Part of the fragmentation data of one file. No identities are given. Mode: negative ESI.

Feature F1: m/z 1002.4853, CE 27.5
1002.4860  70, 306.0767  1000, 288.0658  70, 272.0888  149, 254.0781  99, 210.0879  86, 179.0452  80, 177.0329  46, 160.0063  106, 143.0451  340, 128.0341  270, 99.0550  84, 86.0233  32, 74.0233  86

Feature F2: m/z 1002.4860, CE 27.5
1002.4860  53, 306.0766  1000, 288.0661  65, 272.0889  166, 254.0780  109, 210.0878  86, 179.0453  86, 177.0330  39, 160.0064  101, 146.0447  37, 143.0451  364, 128.0341  251, 99.0550  97, 74.0233  83

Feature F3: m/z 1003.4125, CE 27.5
383.1505  577, 151.0026  1000, 125.0232  313, 123.0077  136, 107.0125  105, 95.0124  92, 81.0331  226

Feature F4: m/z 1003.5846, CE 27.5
415.1459  396, 397.1353  1000, 327.2177  352, 306.0769  227, 285.2071  168, 277.2171  676, 267.1968  344, 235.0815  102, 143.0456  86, 125.0231  72, 113.0230  113, 101.0230  204, 89.0229  246, 71.0124  209

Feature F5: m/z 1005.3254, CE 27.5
593.1517  109, 411.1664  677, 337.1658  111, 319.1550  317, 284.0326  59, 255.0301  32, 207.0657  69, 125.0230  32, 111.0438  44, 72.9917  1000

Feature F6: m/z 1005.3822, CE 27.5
305.1244  1000, 119.0337  94, 113.0231  83, 101.0230  119, 89.0230  208, 85.0281  38, 81.0695  79, 71.0124  147

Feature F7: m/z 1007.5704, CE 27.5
689.3515  1000, 645.3622  154, 619.3823  280, 601.3716  231, 389.1420  56, 273.2224  172, 271.2068  189, 119.0488  41, 107.0488  31

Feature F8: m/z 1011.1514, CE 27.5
913.1862  37, 727.1337  53, 243.0304  35, 177.0188  64, 125.0232  51, 96.9587  1000, 79.9559  89

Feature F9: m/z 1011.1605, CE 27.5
913.1841  281, 727.1314  422, 609.1249  165, 559.0883  199, 423.0725  346, 305.0671  312, 303.0511  214, 261.0404  187, 255.0296  215, 243.0297  535, 177.0185  1000, 175.0391  238, 137.0232  243, 125.0231  919

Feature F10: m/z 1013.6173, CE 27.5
740.1783  44, 695.3143  52, 693.3823  1000, 692.3815  65, 649.3950  126, 623.4144  362, 605.4072  137, 391.7676  44, 365.1766  39, 322.9685  44, 275.2378  133, 273.2232  212, 214.9138  33, 206.9762  32

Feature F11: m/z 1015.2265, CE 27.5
917.2573  66, 299.0196  84, 271.0250  53, 96.9587  1000, 79.9559  72

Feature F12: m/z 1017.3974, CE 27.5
593.2610  767, 419.2081  240, 375.2180  786, 333.2074  99, 315.1970  48, 297.1863  88, 269.1917  43, 191.0554  1000, 173.0446  945, 155.0338  55, 137.0231  50, 111.0437  51, 93.0332  276, 85.0281  65

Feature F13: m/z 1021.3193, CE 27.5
593.1519  142, 427.1609  533, 284.0325  135, 265.1081  585, 255.0299  102, 227.0346  46, 221.1178  1000, 203.1068  77, 177.1276  44, 96.9682  38, 78.9576  41

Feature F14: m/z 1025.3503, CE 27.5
325.0929  1000, 219.1025  33, 72.9916  324

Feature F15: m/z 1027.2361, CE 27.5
609.1254  40, 423.0708  46, 417.1043  1000, 341.0884  48, 193.0497  79, 177.0186  56, 165.0546  261, 149.0597  35, 135.0442  47, 125.0232  57, 107.0489  133, 93.0331  229, 72.9917  104, 71.0123  38

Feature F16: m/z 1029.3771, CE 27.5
1029.3754  332, 807.2891  225, 773.2841  159, 577.2082  1000, 355.1192  419, 340.0939  201, 314.0801  116, 282.0897  167, 267.0669  187, 239.0713  71, 195.0655  76, 165.0544  111, 150.0309  164, 149.0235  56

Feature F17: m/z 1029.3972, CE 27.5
605.2618  583, 442.1994  101, 381.1822  1000, 370.1762  105, 287.1400  53, 244.0986  154, 243.0912  77, 242.0825  83, 202.0866  72, 201.0939  59, 174.0558  66, 173.0604  62, 150.0548  83, 148.0391  72

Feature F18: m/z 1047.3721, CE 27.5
347.1136  1000, 329.1040  44, 317.1007  54, 316.1288  35, 315.1251  46, 255.0670  37, 228.0283  35, 198.0161  59, 181.0146  35, 179.0341  96, 178.0253  52, 166.0268  37, 135.0447  39, 122.0360  50

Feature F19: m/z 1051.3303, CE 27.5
739.2099  750, 311.1138  1000, 285.0401  76, 284.0326  524, 255.0298  349, 227.0345  175, 155.0339  172, 123.0438  646, 111.0437  84, 99.0801  609, 81.0331  36

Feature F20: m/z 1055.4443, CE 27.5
1055.4442  856, 760.3542  44, 758.1819  59, 718.3463  46, 403.0645  160, 376.2262  47, 223.0009  83, 96.9682  175, 78.9576  1000

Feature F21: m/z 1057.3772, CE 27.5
623.1621  1000, 433.2079  36, 433.1180  40, 343.0831  34, 315.0512  638, 314.0434  316, 313.0717  117, 300.0275  277, 299.0198  320, 285.0403  48, 271.0250  329, 255.0299  125, 243.0297  168, 119.0489  35

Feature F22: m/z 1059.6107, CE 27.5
415.1473  32, 405.2254  372, 397.1348  83, 249.1858  147, 155.0339  1000, 137.0232  725, 111.0438  250, 93.0331  831, 83.0487  89, 81.0330  49

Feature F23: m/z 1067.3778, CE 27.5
635.2728  689, 605.2631  342, 472.2097  153, 468.1779  1000, 305.1146  170, 244.0983  742, 233.0928  316, 203.0456  144, 202.0873  132, 190.0739  122, 175.0504  584, 161.0472  544, 150.0550  187, 148.0394  283

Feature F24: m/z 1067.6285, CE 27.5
677.4975  44, 195.0655  1000, 194.0577  38, 180.0419  473, 179.0341  83, 177.0548  33, 165.0546  79, 162.0312  172, 151.0389  44, 150.0312  92

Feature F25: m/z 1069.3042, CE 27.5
769.2205  1000, 609.1473  66, 315.0515  111, 314.0434  175, 300.0275  353, 299.0197  638, 271.0249  417, 255.0871  84, 255.0300  68, 243.0303  46, 195.0657  118, 169.0859  54, 151.0753  484, 107.0853  50

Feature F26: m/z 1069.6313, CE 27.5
415.2492  1000, 397.1355  47, 163.0390  111, 145.0283  451, 121.0282  59, 119.0489  217, 117.0332  213

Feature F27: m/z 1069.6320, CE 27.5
415.2493  1000, 397.1350  41, 163.0390  106, 145.0283  456, 121.0282  67, 119.0489  224, 117.0333  203

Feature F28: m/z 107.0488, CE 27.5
107.0489  1000, 92.0253  7, 79.0539  5

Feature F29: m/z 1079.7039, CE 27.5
317.2122  852, 273.2225  1000, 133.0648  34, 121.0282  42, 119.0489  67

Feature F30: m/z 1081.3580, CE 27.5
633.2570  1000, 470.1934  472, 398.1729  118, 315.1346  95, 300.0286  65, 244.0863  66, 232.0850  217, 231.0769  138, 190.0738  181, 189.0659  78, 174.0425  138, 173.0346  63, 150.0548  123, 148.0392  101

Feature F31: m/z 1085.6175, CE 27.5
741.3834  1000, 697.3932  126, 671.4132  101, 653.4028  188, 651.3888  32, 415.1581  53, 299.2383  173, 297.2226  103, 119.0489  61, 107.0490  37

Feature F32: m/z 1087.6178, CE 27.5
433.2358  421, 415.2492  98, 171.0054  39, 152.9947  1000, 145.0284  49, 96.9682  51, 78.9576  483

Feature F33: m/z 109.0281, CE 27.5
109.0281  1000, 91.0175  17, 81.0331  25, 66.0335  8, 65.0382  6

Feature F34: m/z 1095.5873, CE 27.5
417.0830  1000, 285.0404  97, 284.0327  545, 256.0376  45, 255.0298  483, 227.0345  350

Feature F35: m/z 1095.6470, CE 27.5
419.2805  1000, 397.1352  34, 163.0390  97, 145.0283  322, 121.0281  56, 119.0489  212, 117.0332  171

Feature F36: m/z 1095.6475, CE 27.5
419.2806  1000, 397.1351  85, 277.2174  54, 163.0390  97, 145.0283  306, 121.0282  56, 119.0489  214, 117.0332  165

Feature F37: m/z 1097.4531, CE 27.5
1097.4534  954, 800.1857  35, 760.3560  56, 718.3453  60, 403.0651  172, 376.2260  51, 223.0013  98, 113.0230  33, 96.9682  205, 78.9576  1000

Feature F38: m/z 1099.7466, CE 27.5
369.2438  1000, 325.2538  549, 323.2377  36, 133.0648  43, 121.0280  39, 119.0489  115

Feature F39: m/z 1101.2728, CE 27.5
653.1733  107, 447.0934  1000, 345.0618  52, 330.0382  121, 329.0301  41, 315.0145  56, 301.0353  479, 300.0275  716, 271.0249  450, 255.0298  215, 243.0298  71, 178.9977  62, 163.0027  32, 151.0025  112

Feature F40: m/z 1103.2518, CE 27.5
639.1572  617, 463.0885  1000, 331.0459  121, 330.0383  272, 317.0299  150, 316.0224  962, 315.0149  224, 287.0198  329, 271.0249  448, 270.0171  79, 259.0247  116, 214.0266  60, 178.9979  73, 151.0026  88

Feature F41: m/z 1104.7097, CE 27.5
1068.7307  394, 1024.7095  1000, 886.1516  96, 770.4574  123, 583.8066  100, 553.2176  94, 497.3000  97, 267.1835  103, 234.1698  94, 186.1239  127, 172.1086  116, 137.9935  84, 129.1026  111, 111.0185  96

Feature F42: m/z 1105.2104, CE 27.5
913.1790  538, 745.1408  244, 727.1308  529, 609.1255  236, 541.0784  237, 423.0716  322, 305.0675  377, 261.0407  239, 243.0294  492, 204.9991  443, 177.0184  1000, 175.0394  233, 125.0232  976, 111.0073  326

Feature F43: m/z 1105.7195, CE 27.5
343.2279  1000, 299.2381  938, 133.0647  37, 121.0282  51, 119.0489  123

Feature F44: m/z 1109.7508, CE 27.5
319.2279  794, 275.2381  1000, 121.0281  60

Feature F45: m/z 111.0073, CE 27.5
111.0074  384, 81.0444  94, 78.9576  1000, 67.0175  169

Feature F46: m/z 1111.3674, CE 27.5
633.2570  1000, 470.1933  498, 398.1725  115, 315.1350  86, 286.0965  71, 244.0860  65, 232.0849  229, 231.0771  149, 190.0737  182, 189.0660  101, 174.0424  149, 173.0347  74, 150.0549  155, 148.0392  125

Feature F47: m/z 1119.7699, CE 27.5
373.2749  943, 329.2851  1000, 121.0282  51, 119.0489  57

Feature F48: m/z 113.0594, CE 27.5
113.0594  704, 85.0281  1000, 84.0201  150, 83.0123  55, 71.0123  62, 69.0331  172, 67.0174  46, 57.0332  413, 55.0174  70

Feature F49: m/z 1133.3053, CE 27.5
1133.3053  904, 1115.2943  540, 727.1949  1000, 709.1842  375, 387.0937  293, 199.0242  452, 175.0239  372, 139.0025  290, 127.0388  403, 113.0231  445, 97.0281  388, 95.0124  563, 87.0073  974, 85.0281  893

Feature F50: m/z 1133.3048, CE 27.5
1133.3057  828, 1115.2938  566, 727.1949  1000, 709.1837  345, 387.0937  238, 199.0242  387, 175.0239  292, 139.0024  260, 127.0388  382, 113.0231  396, 97.0281  317, 95.0124  430, 87.0073  856, 85.0281  800

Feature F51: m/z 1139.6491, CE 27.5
777.4041  382, 447.1473  149, 415.1581  1000, 403.1588  48, 401.1421  39, 389.1786  183, 371.1682  385, 369.1520  346, 367.1367  153, 365.1212  51, 361.2382  40, 301.0534  33, 297.2224  84, 257.0629  32

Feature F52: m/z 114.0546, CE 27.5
114.0547  1000, 112.0389  5, 86.0312  6, 86.0234  13, 71.0124  49, 66.0334  22

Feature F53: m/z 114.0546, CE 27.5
114.0547  1000, 112.0393  7, 87.0073  10, 86.0313  5, 86.0234  11, 71.0124  30, 66.0334  23, 59.0124  5

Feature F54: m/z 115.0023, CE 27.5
115.0024  106, 71.0124  1000

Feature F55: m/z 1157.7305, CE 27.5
813.4960  821, 667.4592  246, 649.4468  62, 343.2281  824, 299.2382  1000, 163.0392  111, 145.0284  439, 121.0284  75, 119.0490  305, 117.0333  121

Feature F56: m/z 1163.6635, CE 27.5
793.4142  1000, 792.4116  51, 749.4247  103, 723.4428  34, 705.4362  75, 441.1728  34, 325.2539  117, 323.2383  67, 119.0489  66, 107.0489  36

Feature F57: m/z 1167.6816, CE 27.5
805.4333  122, 777.4038  396, 689.4227  51, 443.1892  1000, 417.2106  100, 415.1570  83, 399.1990  95, 397.1833  59, 389.1793  128, 371.1686  127, 369.1523  68, 317.2487  99, 315.2694  125, 313.2535  56

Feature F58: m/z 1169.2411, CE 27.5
913.1831  314, 745.1414  206, 727.1310  381, 609.1262  183, 541.0777  173, 423.0729  376, 305.0681  294, 261.0403  192, 255.0298  167, 243.0296  445, 177.0185  1000, 175.0392  208, 137.0231  211, 125.0231  862

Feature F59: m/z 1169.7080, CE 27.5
797.4445  1000, 796.4381  140, 753.4539  95, 727.4749  72, 709.4671  110, 327.2696  133, 325.2542  86, 119.0491  56

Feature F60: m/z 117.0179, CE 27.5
117.0180  202, 99.0074  99, 73.0280  1000

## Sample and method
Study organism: Ginkgo biloba
Mass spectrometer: Q Exactive
Project: Reference metabolome of Ginkgo biloba, several tissues, redundant spectra removed
